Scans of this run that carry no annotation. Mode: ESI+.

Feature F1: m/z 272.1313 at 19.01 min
> 50 %: 272.1302. 10–50 %: 256.0909, 257.0960. ≤ 10 %: 103.0593, 105.0817, 106.0591, 106.1404, 107.0455, 109.0962, 117.0750, 118.0536, 130.0633, 137.0175, 140.0455, 169.0989, 228.1908, 255.1836, 255.8834, 255.9514, 256.3023, 256.8301, 256.9298.

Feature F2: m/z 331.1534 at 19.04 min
> 50 %: 329.2272, 331.1510. 10–50 %: 111.0689, 116.0699. ≤ 10 %: 95.0776, 97.0605, 98.9795, 102.0481, 110.0542, 135.1206, 155.0848, 252.9948, 255.0980, 271.1175, 276.1836, 295.2196, 296.1661, 297.2048, 305.1668, 312.2777, 313.1607, 318.1845.

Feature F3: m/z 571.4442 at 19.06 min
> 50 %: 571.4397. 10–50 %: 154.0847. ≤ 10 %: 100.0740, 110.0557, 118.0706, 123.0740, 136.0733, 270.0173, 270.1491, 272.1629, 273.0868, 281.1022, 331.1503, 339.2349, 351.3075, 362.2831, 371.2312, 419.2450, 451.3193, 513.2443, 553.4140, 569.3238.

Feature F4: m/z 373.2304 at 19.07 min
> 50 %: 121.0669, 267.1729. 10–50 %: 91.0506, 105.0649, 107.0841, 119.0861, 131.0833, 133.1021, 147.0796, 268.1765, 295.2011, 296.2073, 305.1931, 323.1982, 355.2311. ≤ 10 %: 106.0680, 117.0675, 122.0643, 148.0806, 265.1553, 306.1906, 324.1985.

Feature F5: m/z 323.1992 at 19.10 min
> 50 %: 279.1018, 292.0949. 10–50 %: 95.0791, 97.0597, 107.0533, 115.1113, 117.0889, 123.0747, 132.0363, 132.1144, 149.0226, 182.0996, 249.0870, 262.0880, 264.0888, 273.1930, 280.1003, 289.1966, 291.1831, 293.1926, 307.2518, 321.0925.

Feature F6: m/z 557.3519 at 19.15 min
> 50 %: 105.0691. 10–50 %: 115.0677, 309.1888, 347.2516, 511.2229, 512.2198, 513.2250, 555.2043. ≤ 10 %: 174.0400, 273.1967, 292.0894, 316.2067, 326.2230, 355.2009, 357.1811, 367.2732, 411.1805, 415.2453, 429.1608, 441.3003, 445.1653, 526.4438.

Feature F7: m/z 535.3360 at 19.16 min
> 50 %: 533.2000. 10–50 %: 105.0706. ≤ 10 %: 269.1476, 353.2306, 472.3161, 499.2734, 518.1849, 518.3096.

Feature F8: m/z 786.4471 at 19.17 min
> 50 %: 445.3148. 10–50 %: 446.3174, 533.1961. ≤ 10 %: 67.9934, 109.0250, 112.0843, 265.2427, 268.0934, 281.1084, 294.1287, 381.1976, 405.1370, 410.2362, 415.2414, 417.2273, 427.3031, 431.2611, 445.0743, 498.2569, 540.2383, 547.4800, 690.5957.

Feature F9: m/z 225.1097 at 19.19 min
> 50 %: 115.0547. 10–50 %: 116.0565, 140.0489, 141.0578. ≤ 10 %: 113.0371, 117.0566, 121.0600, 128.0478, 142.0645, 152.0568, 154.0627, 167.0587, 168.0732, 169.0763, 170.0789, 179.0790, 205.0829, 206.0819, 207.0882, 225.1068.

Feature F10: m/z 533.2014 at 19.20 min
> 50 %: 533.1993. ≤ 10 %: 100.0269, 105.0671, 106.0784, 128.0621, 133.0928, 269.1561, 313.1837, 316.2502, 335.2267, 399.2885, 414.2258, 472.3240, 500.3957, 501.1573, 503.3191, 512.4102, 518.1658, 519.1870, 530.4536, 531.2125, 531.3921.

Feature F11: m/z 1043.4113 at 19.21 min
> 50 %: 533.2003. 10–50 %: 534.2006, 535.2034. ≤ 10 %: 511.2137, 518.1732, 536.1971.

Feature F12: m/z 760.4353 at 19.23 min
> 50 %: 419.3002. 10–50 %: 401.2881, 420.3030. ≤ 10 %: 109.0294, 109.1024, 402.2906, 421.3077, 511.2231.

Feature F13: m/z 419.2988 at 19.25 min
> 50 %: 95.0801, 109.0204, 109.0991, 302.1079, 303.1047, 382.2951, 417.2772. 10–50 %: 117.0853, 128.0426, 137.0088, 271.0873, 274.1187, 278.1073, 293.1291, 294.1152, 299.3224, 301.0603, 325.2115, 328.0989, 384.3009, 385.1206, 403.3109.

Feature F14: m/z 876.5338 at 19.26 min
> 50 %: 105.0610, 533.1952. 10–50 %: 134.0812, 263.0420, 334.0655, 341.2092, 358.2199, 372.2973, 398.2934, 429.2513, 431.1300, 439.1393, 517.2559, 518.1668, 531.2595, 534.2106, 535.1772, 578.3383, 640.3804, 765.3932, 766.4052, 767.3770.

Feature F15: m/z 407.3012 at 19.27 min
> 50 %: 94.0698, 96.0816, 97.0219, 101.0959, 114.0893, 118.9356, 123.0779, 131.0805, 218.7446, 261.1915, 265.1334, 269.1112, 285.2351, 290.2238, 294.1651, 305.1265, 317.0972, 324.1661, 342.2355, 369.2519, 389.3510, 405.2462.

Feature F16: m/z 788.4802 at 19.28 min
> 50 %: 105.0658, 788.4794. 10–50 %: 106.0708, 771.4399, 772.4584. ≤ 10 %: 103.0567, 104.1027, 121.0652, 136.0682, 271.1515, 303.2059, 358.2002, 359.2735, 375.1344, 419.2995, 445.2523, 527.2738, 534.3283, 617.4698, 679.1183, 737.3875, 773.4562.

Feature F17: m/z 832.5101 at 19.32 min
> 50 %: 105.0835, 106.0856, 256.1686, 297.2029, 314.3652, 326.2472, 369.3349, 375.2178, 436.1905, 455.1181, 460.2204, 476.2080, 490.2399, 490.4577, 517.1768, 567.1852, 589.2289, 600.2735, 647.3534, 712.3035, 824.6259, 832.5015.

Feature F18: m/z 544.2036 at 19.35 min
> 50 %: 544.1960. 10–50 %: 91.0536, 295.1950, 429.3316. ≤ 10 %: 95.0810, 105.0665, 119.0400, 120.9701, 130.0382, 342.0896, 377.1152, 380.3279, 398.3340, 400.2780, 500.9394, 507.3788, 509.3154, 524.4139, 525.1863, 541.3224, 542.1771, 542.4299.

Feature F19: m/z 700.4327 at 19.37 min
> 50 %: 698.4980. 10–50 %: 102.0916, 105.0690, 265.1284, 269.0165, 313.1759, 317.1360, 320.1807, 343.1715, 353.2181, 385.1423, 390.2670, 410.1237, 427.1895, 453.2177, 457.1254, 500.4093, 580.3524, 635.4096, 657.4850, 683.3922, 684.3943.

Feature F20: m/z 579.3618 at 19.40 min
> 50 %: 105.0694, 121.0639. 10–50 %: 106.0749, 122.0682, 269.1503, 576.3881, 577.3984. ≤ 10 %: 95.0793, 107.0439, 110.0535, 119.0793, 124.0811, 157.0871, 299.1873, 311.1989, 327.2373, 329.0893, 341.2021, 490.2848, 561.3151, 565.3366, 577.1431.

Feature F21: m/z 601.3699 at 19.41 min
> 50 %: 105.0722. 10–50 %: 103.0500, 115.0836, 119.0824, 120.0509, 121.0648, 166.0823, 270.1512, 291.2572, 297.1880, 321.1714, 351.0771, 352.2190, 371.2433, 373.0552, 462.2179, 505.2225, 533.3211, 569.2752, 570.2385, 583.4097, 599.2729.

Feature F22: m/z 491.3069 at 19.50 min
> 50 %: 105.0693. 10–50 %: 121.0641. ≤ 10 %: 103.0534, 106.0714, 117.0929, 133.0848, 137.0935, 147.1356, 157.1258, 253.1978, 265.2173, 269.1327, 280.1693, 313.1686, 318.1328, 360.2641, 385.1279, 415.2858, 429.2397, 471.2184, 472.2270, 489.1538.

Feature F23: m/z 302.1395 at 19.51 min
> 50 %: 302.1362. 10–50 %: 271.0771, 286.1142, 287.1091. ≤ 10 %: 91.0502, 95.0829, 103.0457, 105.0662, 107.0835, 109.1031, 119.0826, 169.0621, 241.2175, 244.0969, 253.0972, 258.1046, 268.0991, 270.0815, 272.0872, 283.1495, 285.1785, 300.3097.

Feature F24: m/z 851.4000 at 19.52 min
> 50 %: 437.1875, 438.1863. 10–50 %: 439.2102. ≤ 10 %: 133.0696, 292.0548, 317.1141, 325.2789, 331.1830, 368.2743, 380.2864, 401.1566, 416.2482, 440.2253, 441.2802, 463.9203, 473.2296, 490.7910, 509.4668, 577.2430, 630.7795, 670.2602, 797.4485.

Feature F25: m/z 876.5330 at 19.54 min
> 50 %: 105.0698, 121.0639, 381.1847, 415.2120, 860.4965, 861.5125. 10–50 %: 109.0642, 117.0649, 122.0693, 133.0862, 354.0909, 360.1273, 372.2428, 409.3073, 431.0793, 445.4268, 447.2712, 465.1716, 496.2093, 548.1135, 763.3292, 802.2476.

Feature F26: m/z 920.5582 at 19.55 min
> 50 %: 105.0685. 10–50 %: 106.0812, 133.0899, 226.1288, 260.1297, 307.1494, 382.2112, 385.1404, 395.2061, 428.3810, 437.1815, 437.2947, 493.2347, 500.2874, 525.1882, 564.3619, 574.2294, 576.7623, 601.2845, 790.2650, 846.7523, 905.4619.

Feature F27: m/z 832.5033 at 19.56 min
> 50 %: 105.0681, 832.5049. 10–50 %: 121.0637, 360.1355, 815.4572, 816.4794. ≤ 10 %: 103.0470, 104.9614, 106.0701, 122.0775, 303.1148, 313.2276, 314.1363, 351.0794, 364.2809, 397.2513, 438.1768, 441.2584, 453.2026, 817.1791, 817.4791, 827.6508.

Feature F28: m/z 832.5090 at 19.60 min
> 50 %: 832.5006. 10–50 %: 105.0652, 106.0706, 121.0594, 816.4965, 817.5115. ≤ 10 %: 122.0622, 311.2131, 328.9729, 353.2000, 431.1908, 439.0721, 475.1161, 476.2735, 485.5396, 510.0348, 511.2340, 528.1500, 582.2516, 799.6187, 815.4647, 817.3188.

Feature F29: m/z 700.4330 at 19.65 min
> 50 %: 683.4022, 700.4278. 10–50 %: 105.0696, 121.0619, 684.4006. ≤ 10 %: 106.0731, 131.0742, 265.1080, 269.1526, 270.1519, 309.1805, 313.1841, 314.1820, 339.2225, 401.2239, 445.2645, 463.2587, 489.2853, 579.3458, 639.3611, 685.3864, 698.4869.

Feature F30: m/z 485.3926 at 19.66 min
> 50 %: 485.3884. ≤ 10 %: 97.0735, 100.0735, 107.0824, 109.0591, 117.1175, 261.1137, 275.1529, 305.1252, 381.1997, 383.2788, 384.2663, 385.3032, 399.1830, 401.1967, 403.3209, 403.9102, 435.1776, 444.1559, 449.2676, 483.1689, 483.3397.

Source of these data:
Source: Bacteria (unidentified marine isolate)
Instrument: micrOTOF-Q II
Sample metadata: method: C18 reverse phase, ESI positive, micrOTOF-Q II; insecticidal activity class: C; extract: ethyl acetate; material: bacterial culture extract; medium: A1 liquid medium
Study: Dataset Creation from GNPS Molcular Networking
